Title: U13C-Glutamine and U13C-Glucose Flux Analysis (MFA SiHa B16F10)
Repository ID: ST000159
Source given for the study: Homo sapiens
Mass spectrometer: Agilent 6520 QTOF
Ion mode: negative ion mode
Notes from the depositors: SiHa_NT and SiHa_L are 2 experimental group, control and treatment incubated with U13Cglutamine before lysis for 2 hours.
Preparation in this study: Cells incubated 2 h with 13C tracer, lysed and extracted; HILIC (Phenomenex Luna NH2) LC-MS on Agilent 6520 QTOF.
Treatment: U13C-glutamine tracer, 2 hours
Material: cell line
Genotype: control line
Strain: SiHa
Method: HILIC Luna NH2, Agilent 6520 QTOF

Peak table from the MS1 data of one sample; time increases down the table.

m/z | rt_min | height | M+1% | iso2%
358.136 | 4.02 | 1.7e3 | - | -
277.136 | 4.02 | 1.4e3 | - | -
886.613 | 4.02 | 1.3e3 | - | -
523.242 | 4.02 | 1.1e3 | - | -
162.049 | 4.04 | 1.9e3 | - | -
270.151 | 4.04 | 1.7e3 | - | -
152.042 | 4.04 | 1.5e3 | - | -
400.123 | 4.04 | 1.3e3 | - | -
407.264 | 4.05 | 1.8e3 | - | -
806.988 | 4.05 | 1.8e3 | - | -
284.166 | 4.05 | 1.4e3 | - | -
850.560 | 4.05 | 1.0e3 | - | -
120.038 | 4.07 | 3.5e3 | - | -
225.185 | 4.07 | 2.2e3 | - | -
343.165 | 4.07 | 2.0e3 | - | -
229.207 | 4.07 | 1.9e3 | - | -
205.052 | 4.07 | 1.6e3 | - | -
880.021 | 4.07 | 1.4e3 | - | -
143.105 | 4.07 | 1.3e3 | - | -
464.324 | 4.07 | 1.3e3 | - | -
712.490 | 4.07 | 1.2e3 | - | -
814.558 | 4.09 | 3.5e3 | 47 | 34
228.205 | 4.09 | 3.2e3 | - | -
401.128 | 4.09 | 2.0e3 | - | -
307.085 | 4.09 | 1.8e3 | - | -
499.374 | 4.09 | 1.1e3 | - | -
935.637 | 4.09 | 1.1e3 | - | -
95.014 | 4.10 | 3.5e3 | - | -
802.558 | 4.10 | 1.7e3 | - | -
300.262 | 4.10 | 1.3e3 | - | -
334.145 | 4.10 | 1.3e3 | - | -
867.545 | 4.10 | 1.3e3 | - | -
556.171 | 4.12 | 2.2e3 | - | -
855.503 | 4.12 | 1.4e3 | - | -
309.102 | 4.12 | 1.2e3 | - | -
291.098 | 4.12 | 1.1e3 | - | -
229.144 | 4.12 | 1.1e3 | - | -
313.167 | 4.14 | 3.7e3 | - | -
243.067 | 4.14 | 1.9e3 | - | -
847.608 | 4.14 | 1.4e3 | - | -
235.180 | 4.14 | 1.4e3 | - | -
763.540 | 4.15 | 2.0e3 | - | -
249.075 | 4.15 | 1.7e3 | - | -
229.205 | 4.15 | 1.5e3 | - | -
226.071 | 4.15 | 1.5e3 | - | -
163.059 | 4.15 | 1.4e3 | - | -
121.037 | 4.15 | 1.0e3 | - | -
907.534 | 4.17 | 3.6e3 | 62 | -
114.029 | 4.17 | 2.7e3 | - | -
166.050 | 4.17 | 1.5e3 | - | -
119.135 | 4.17 | 1.2e3 | - | -
213.088 | 4.17 | 1.1e3 | - | -
856.508 | 4.17 | 1.0e3 | - | -
115.037 | 4.17 | 1.0e3 | - | -
479.313 | 4.19 | 1.4e3 | - | -
311.310 | 4.19 | 1.3e3 | - | -
214.049 | 4.19 | 1.2e3 | - | -
559.188 | 4.19 | 1.1e3 | - | -
277.022 | 4.20 | 3.3e3 | 19 | -
249.078 | 4.20 | 1.9e3 | - | -
449.279 | 4.20 | 1.7e3 | - | -
554.161 | 4.20 | 1.7e3 | - | -
146.081 | 4.20 | 1.3e3 | - | -
536.241 | 4.20 | 1.3e3 | - | -
895.585 | 4.20 | 1.1e3 | - | -
213.186 | 4.22 | 2.6e3 | - | -
843.535 | 4.22 | 1.0e3 | - | -
805.489 | 4.24 | 3.2e3 | 49 | -
358.133 | 4.24 | 2.3e3 | - | -
427.130 | 4.24 | 1.5e3 | - | -
136.017 | 4.24 | 1.3e3 | - | -
870.557 | 4.25 | 1.5e3 | - | -
398.122 | 4.25 | 1.4e3 | - | -
277.137 | 4.25 | 1.2e3 | - | -
558.180 | 4.25 | 1.1e3 | - | -
895.573 | 4.25 | 1.0e3 | - | -
414.138 | 4.27 | 1.4e3 | - | -
209.073 | 4.27 | 1.3e3 | - | -
188.986 | 4.27 | 1.3e3 | - | -
284.172 | 4.27 | 1.2e3 | - | -
280.981 | 4.27 | 1.1e3 | - | -
482.292 | 4.29 | 1.9e3 | - | -
183.078 | 4.29 | 1.8e3 | - | -
270.151 | 4.29 | 1.6e3 | - | -
228.069 | 4.29 | 1.2e3 | - | -
215.165 | 4.29 | 1.1e3 | - | -
298.992 | 4.29 | 1.0e3 | - | -
869.553 | 4.30 | 2.5e3 | - | -
424.202 | 4.30 | 2.5e3 | - | -
865.576 | 4.30 | 1.2e3 | - | -
144.040 | 4.30 | 1.1e3 | - | -
483.286 | 4.30 | 1.1e3 | - | -
871.554 | 4.32 | 3.1e3 | 40 | -
355.120 | 4.32 | 2.3e3 | - | -
463.095 | 4.32 | 2.2e3 | - | -
845.548 | 4.32 | 1.4e3 | 58 | -
187.040 | 4.32 | 1.3e3 | - | -
843.542 | 4.32 | 1.3e3 | 57 | -
537.196 | 4.32 | 1.2e3 | - | -
417.073 | 4.32 | 1.0e3 | - | -
302.102 | 4.32 | 1.0e3 | - | -
819.525 | 4.34 | 1.6e3 | 55 | -
536.180 | 4.35 | 2.5e3 | - | -
87.010 | 4.35 | 2.4e3 | - | -
247.061 | 4.35 | 1.8e3 | - | -
151.049 | 4.35 | 1.7e3 | - | -
381.373 | 4.35 | 1.3e3 | - | -
897.567 | 4.35 | 1.1e3 | - | -
847.545 | 4.37 | 3.3e3 | - | -
357.139 | 4.37 | 2.1e3 | - | -
822.539 | 4.37 | 1.3e3 | - | -
118.981 | 4.37 | 1.1e3 | - | -
90.029 | 4.39 | 2.6e3 | - | -
225.082 | 4.39 | 1.3e3 | - | -
309.166 | 4.40 | 1.4e3 | - | -
270.149 | 4.40 | 1.3e3 | - | -
183.076 | 4.40 | 1.2e3 | - | -
537.204 | 4.40 | 1.0e3 | - | -
809.511 | 4.42 | 2.7e3 | 36 | -
821.525 | 4.42 | 2.3e3 | - | -
848.552 | 4.42 | 1.8e3 | - | -
244.138 | 4.44 | 2.5e3 | - | -
284.035 | 4.44 | 1.6e3 | - | -
912.571 | 4.45 | 3.3e3 | - | -
297.236 | 4.45 | 2.6e3 | - | -
388.186 | 4.45 | 1.8e3 | - | -
249.070 | 4.45 | 1.4e3 | - | -
343.163 | 4.45 | 1.2e3 | - | -
302.098 | 4.47 | 1.0e3 | - | -
776.550 | 4.49 | 3.5e3 | 35 | -
873.556 | 4.49 | 2.7e3 | 53 | -
899.564 | 4.49 | 1.6e3 | - | -
271.226 | 4.50 | 2.4e3 | - | -
299.137 | 4.50 | 2.1e3 | - | -
138.053 | 4.50 | 1.1e3 | - | -
848.575 | 4.52 | 1.4e3 | - | -
295.134 | 4.52 | 1.2e3 | - | -
225.082 | 4.52 | 1.1e3 | - | -
210.075 | 4.54 | 2.2e3 | - | -
374.172 | 4.54 | 1.6e3 | - | -
185.154 | 4.55 | 2.0e3 | - | -
169.070 | 4.55 | 1.7e3 | - | -
838.545 | 4.55 | 1.7e3 | - | -
270.154 | 4.55 | 1.6e3 | - | -
286.106 | 4.55 | 1.3e3 | - | -
241.083 | 4.55 | 1.1e3 | - | -
1001.919 | 4.57 | 2.0e3 | - | -
557.177 | 4.57 | 1.1e3 | - | -
329.140 | 4.59 | 1.2e3 | - | -
568.492 | 4.60 | 1.2e3 | - | -
221.013 | 4.62 | 2.3e3 | - | -
600.234 | 4.62 | 2.3e3 | - | -
444.404 | 4.62 | 1.9e3 | - | -
256.122 | 4.62 | 1.2e3 | - | -
355.118 | 4.62 | 1.0e3 | - | -
343.160 | 4.64 | 1.0e3 | - | -
240.077 | 4.65 | 3.3e3 | - | -
873.572 | 4.65 | 2.4e3 | - | -
847.600 | 4.65 | 2.2e3 | - | -
444.407 | 4.65 | 1.6e3 | - | -
214.052 | 4.65 | 1.2e3 | - | -
875.569 | 4.65 | 1.0e3 | - | -
389.309 | 4.69 | 1.9e3 | - | -
390.813 | 4.69 | 1.0e3 | - | -
282.036 | 4.70 | 1.5e3 | - | -
156.064 | 4.70 | 1.5e3 | - | -
388.173 | 4.70 | 1.5e3 | - | -
333.117 | 4.70 | 1.5e3 | - | -
232.061 | 4.70 | 1.3e3 | - | -
223.027 | 4.70 | 1.3e3 | - | -
254.125 | 4.70 | 1.2e3 | - | -
386.817 | 4.72 | 1.5e3 | - | -
232.058 | 4.72 | 1.2e3 | - | -
304.131 | 4.72 | 1.2e3 | - | -
258.076 | 4.74 | 1.8e3 | - | -
146.080 | 4.74 | 1.5e3 | - | -
352.857 | 4.75 | 1.1e3 | - | -
118.076 | 4.77 | 3.1e3 | - | -
479.174 | 4.77 | 1.6e3 | - | -
138.020 | 4.77 | 1.5e3 | - | -
241.214 | 4.77 | 1.1e3 | - | -
303.229 | 4.77 | 1.1e3 | - | -
840.570 | 4.79 | 1.7e3 | - | -
341.107 | 4.79 | 1.0e3 | - | -
182.069 | 4.80 | 1.4e3 | - | -
319.108 | 4.82 | 2.8e3 | - | -
374.176 | 4.82 | 1.9e3 | - | -
594.510 | 4.82 | 1.6e3 | 40 | -
847.612 | 4.85 | 3.2e3 | - | -
354.853 | 4.87 | 1.2e3 | - | -
601.235 | 4.87 | 1.2e3 | - | -
297.240 | 4.87 | 1.1e3 | - | -
342.152 | 4.89 | 3.5e3 | - | -
895.617 | 4.89 | 2.3e3 | - | -
272.103 | 4.89 | 2.1e3 | - | -
103.055 | 4.89 | 1.5e3 | - | -
390.813 | 4.89 | 1.1e3 | - | -
241.212 | 4.89 | 1.1e3 | - | -
407.157 | 4.90 | 2.5e3 | - | -
534.488 | 4.90 | 1.2e3 | - | -
205.159 | 4.92 | 1.4e3 | - | -
458.190 | 4.92 | 1.2e3 | - | -
301.101 | 4.92 | 1.1e3 | - | -
848.613 | 4.94 | 2.0e3 | - | -
235.180 | 4.94 | 2.0e3 | - | -
388.815 | 4.94 | 1.7e3 | - | -
875.577 | 4.95 | 1.8e3 | - | -
896.619 | 4.95 | 1.4e3 | 87 | -
923.643 | 4.95 | 1.1e3 | - | -
158.126 | 4.97 | 2.4e3 | - | -
479.177 | 4.97 | 1.5e3 | - | -
277.164 | 4.97 | 1.1e3 | - | -
395.388 | 4.97 | 1.1e3 | - | -
361.121 | 4.97 | 1.0e3 | - | -
873.620 | 4.99 | 3.4e3 | 58 | -
225.069 | 4.99 | 2.3e3 | - | -
688.491 | 4.99 | 1.9e3 | - | -
716.522 | 4.99 | 1.3e3 | - | -
333.107 | 5.00 | 1.6e3 | - | -
388.167 | 5.00 | 1.4e3 | - | -
849.561 | 5.02 | 2.2e3 | - | -
738.507 | 5.02 | 1.4e3 | 59 | -
315.252 | 5.02 | 1.2e3 | - | -
913.582 | 5.04 | 2.5e3 | - | -
819.563 | 5.04 | 1.9e3 | - | -
934.628 | 5.04 | 1.8e3 | - | -
391.152 | 5.04 | 1.6e3 | - | -
130.191 | 5.04 | 1.5e3 | - | -
350.089 | 5.04 | 1.0e3 | - | -
921.633 | 5.05 | 2.6e3 | 60 | -
338.038 | 5.05 | 2.0e3 | - | -
382.094 | 5.05 | 1.4e3 | - | -
227.996 | 5.05 | 1.3e3 | - | -
146.072 | 5.05 | 1.2e3 | - | -
331.267 | 5.07 | 2.0e3 | - | -
292.072 | 5.07 | 1.3e3 | - | -
876.577 | 5.07 | 1.0e3 | - | -
143.107 | 5.09 | 2.9e3 | - | -
715.510 | 5.09 | 2.6e3 | 44 | 16
287.104 | 5.09 | 1.9e3 | - | -
960.644 | 5.09 | 1.6e3 | - | -
173.116 | 5.09 | 1.3e3 | - | -
601.233 | 5.09 | 1.0e3 | - | -
343.144 | 5.09 | 1.0e3 | - | -
93.035 | 5.10 | 2.1e3 | - | -
850.570 | 5.10 | 1.2e3 | - | -
445.130 | 5.10 | 1.2e3 | - | -
383.318 | 5.10 | 1.0e3 | - | -
216.037 | 5.12 | 2.1e3 | - | -
334.142 | 5.12 | 1.9e3 | - | -
867.590 | 5.12 | 1.5e3 | - | -
914.586 | 5.12 | 1.5e3 | - | -
142.065 | 5.14 | 2.0e3 | - | -
374.173 | 5.14 | 1.4e3 | - | -
205.156 | 5.14 | 1.0e3 | - | -
301.098 | 5.15 | 1.2e3 | - | -
243.084 | 5.15 | 1.2e3 | - | -
358.128 | 5.15 | 1.1e3 | - | -
377.059 | 5.17 | 1.3e3 | - | -
866.585 | 5.19 | 2.7e3 | - | -
415.154 | 5.19 | 2.0e3 | - | -
299.073 | 5.19 | 2.0e3 | - | -
388.166 | 5.19 | 1.6e3 | - | -
483.172 | 5.19 | 1.3e3 | - | -
961.645 | 5.19 | 1.0e3 | - | -
742.537 | 5.19 | 1.0e3 | - | -
901.581 | 5.20 | 2.6e3 | - | -
159.095 | 5.20 | 1.5e3 | - | -
445.133 | 5.20 | 1.2e3 | - | -
185.117 | 5.20 | 1.2e3 | - | -
294.116 | 5.20 | 1.1e3 | - | -
413.129 | 5.20 | 1.1e3 | - | -
466.173 | 5.20 | 1.1e3 | - | -
441.132 | 5.22 | 2.1e3 | - | -
146.028 | 5.22 | 2.1e3 | - | -
335.108 | 5.22 | 2.1e3 | - | -
398.120 | 5.22 | 1.5e3 | - | -
182.072 | 5.22 | 1.2e3 | - | -
892.598 | 5.22 | 1.2e3 | - | -
269.128 | 5.22 | 1.1e3 | - | -
341.112 | 5.22 | 1.1e3 | - | -
173.080 | 5.22 | 1.1e3 | - | -
461.189 | 5.24 | 2.2e3 | 32 | -
242.014 | 5.24 | 1.2e3 | - | -
422.178 | 5.25 | 2.3e3 | - | -
143.034 | 5.25 | 1.5e3 | - | -
902.582 | 5.25 | 1.4e3 | - | -
319.112 | 5.27 | 1.8e3 | - | -
351.033 | 5.29 | 2.9e3 | - | -
299.079 | 5.29 | 1.6e3 | - | -
547.171 | 5.29 | 1.4e3 | - | -
159.097 | 5.29 | 1.4e3 | - | -
915.596 | 5.29 | 1.1e3 | 50 | -
442.146 | 5.29 | 1.0e3 | - | -
429.158 | 5.30 | 2.0e3 | 38 | -
311.140 | 5.30 | 2.0e3 | - | -
277.155 | 5.30 | 1.4e3 | - | -
243.169 | 5.30 | 1.2e3 | - | -
325.177 | 5.30 | 1.2e3 | - | -
218.034 | 5.30 | 1.2e3 | - | -
199.163 | 5.30 | 1.2e3 | - | -
262.053 | 5.30 | 1.2e3 | - | -
283.112 | 5.32 | 2.2e3 | - | -
247.048 | 5.32 | 1.6e3 | - | -
374.120 | 5.32 | 1.6e3 | - | -
301.093 | 5.32 | 1.1e3 | - | -
255.134 | 5.32 | 1.1e3 | - | -
284.034 | 5.32 | 1.1e3 | - | -
400.119 | 5.32 | 1.1e3 | - | -
364.187 | 5.32 | 1.0e3 | - | -
125.023 | 5.34 | 3.5e3 | - | -
330.111 | 5.34 | 2.4e3 | - | -
282.037 | 5.34 | 1.9e3 | - | -
370.126 | 5.34 | 1.4e3 | - | -
246.073 | 5.35 | 2.9e3 | - | -
333.108 | 5.35 | 1.5e3 | - | -
374.171 | 5.35 | 1.1e3 | - | -
150.042 | 5.37 | 3.1e3 | - | -
352.080 | 5.37 | 1.5e3 | - | -
299.075 | 5.37 | 1.5e3 | - | -
417.076 | 5.37 | 1.4e3 | - | -
256.238 | 5.37 | 1.1e3 | - | -
185.115 | 5.37 | 1.0e3 | - | -
311.139 | 5.39 | 2.1e3 | - | -
372.110 | 5.39 | 1.7e3 | - | -
401.122 | 5.39 | 1.3e3 | - | -
348.091 | 5.39 | 1.1e3 | - | -
740.522 | 5.42 | 1.7e3 | - | -
301.097 | 5.42 | 1.6e3 | - | -
256.235 | 5.44 | 1.2e3 | - | -
613.235 | 5.44 | 1.0e3 | - | -
243.169 | 5.45 | 1.1e3 | - | -
277.152 | 5.45 | 1.0e3 | - | -
241.038 | 5.47 | 2.1e3 | - | -
334.140 | 5.47 | 1.6e3 | - | -
117.019 | 5.49 | 1.8e3 | - | -
319.103 | 5.49 | 1.6e3 | - | -
287.102 | 5.49 | 1.1e3 | - | -
143.036 | 5.49 | 1.1e3 | - | -
188.035 | 5.49 | 1.0e3 | - | -
332.111 | 5.50 | 1.7e3 | - | -
301.093 | 5.50 | 1.5e3 | - | -
256.095 | 5.52 | 1.7e3 | - | -
222.019 | 5.52 | 1.4e3 | - | -
243.078 | 5.54 | 1.2e3 | - | -
341.115 | 5.54 | 1.2e3 | - | -
223.021 | 5.54 | 1.1e3 | - | -
199.167 | 5.54 | 1.0e3 | - | -
372.110 | 5.55 | 1.4e3 | - | -
388.812 | 5.55 | 1.0e3 | - | -
599.315 | 5.59 | 2.4e3 | 37 | -
844.582 | 5.59 | 1.9e3 | - | -
724.518 | 5.59 | 1.8e3 | - | -
621.302 | 5.59 | 1.1e3 | - | -
360.119 | 5.60 | 3.1e3 | - | -
350.092 | 5.60 | 2.3e3 | - | -
750.543 | 5.60 | 2.0e3 | 37 | -
843.593 | 5.60 | 2.0e3 | - | -
289.059 | 5.60 | 1.5e3 | - | -
292.070 | 5.60 | 1.3e3 | - | -
230.047 | 5.60 | 1.1e3 | - | -
258.919 | 5.60 | 1.0e3 | - | -
377.078 | 5.62 | 1.1e3 | - | -
131.084 | 5.64 | 1.8e3 | - | -
436.159 | 5.65 | 3.2e3 | - | -
222.015 | 5.69 | 1.5e3 | - | -
272.103 | 5.69 | 1.0e3 | - | -
290.078 | 5.69 | 1.0e3 | - | -
301.087 | 5.70 | 1.1e3 | - | -
845.585 | 5.70 | 1.1e3 | - | -
261.058 | 5.72 | 2.3e3 | - | -
298.991 | 5.72 | 1.1e3 | - | -
141.017 | 5.74 | 3.1e3 | - | -
777.574 | 5.74 | 1.9e3 | - | -
417.071 | 5.74 | 1.7e3 | - | -
146.079 | 5.74 | 1.3e3 | - | -
341.109 | 5.74 | 1.2e3 | - | -
202.045 | 5.74 | 1.0e3 | - | -
350.089 | 5.75 | 2.6e3 | - | -
177.041 | 5.75 | 2.1e3 | - | -
159.030 | 5.75 | 1.3e3 | - | -
850.600 | 5.75 | 1.1e3 | - | -
778.562 | 5.79 | 2.1e3 | 46 | -
294.113 | 5.79 | 1.4e3 | - | -
282.034 | 5.79 | 1.3e3 | - | -
672.492 | 5.79 | 1.0e3 | - | -
774.549 | 5.80 | 2.9e3 | - | -
275.106 | 5.80 | 1.6e3 | - | -
289.063 | 5.80 | 1.4e3 | - | -
241.078 | 5.82 | 1.9e3 | - | -
805.581 | 5.82 | 1.9e3 | - | -
388.173 | 5.82 | 1.0e3 | - | -
146.081 | 5.85 | 1.4e3 | - | -
297.137 | 5.87 | 1.1e3 | - | -
247.042 | 5.89 | 1.2e3 | - | -
804.576 | 5.90 | 3.4e3 | - | -
826.591 | 5.90 | 1.5e3 | 57 | -
168.051 | 5.90 | 1.1e3 | - | -
346.138 | 5.90 | 1.1e3 | - | -
157.085 | 5.92 | 1.1e3 | - | -
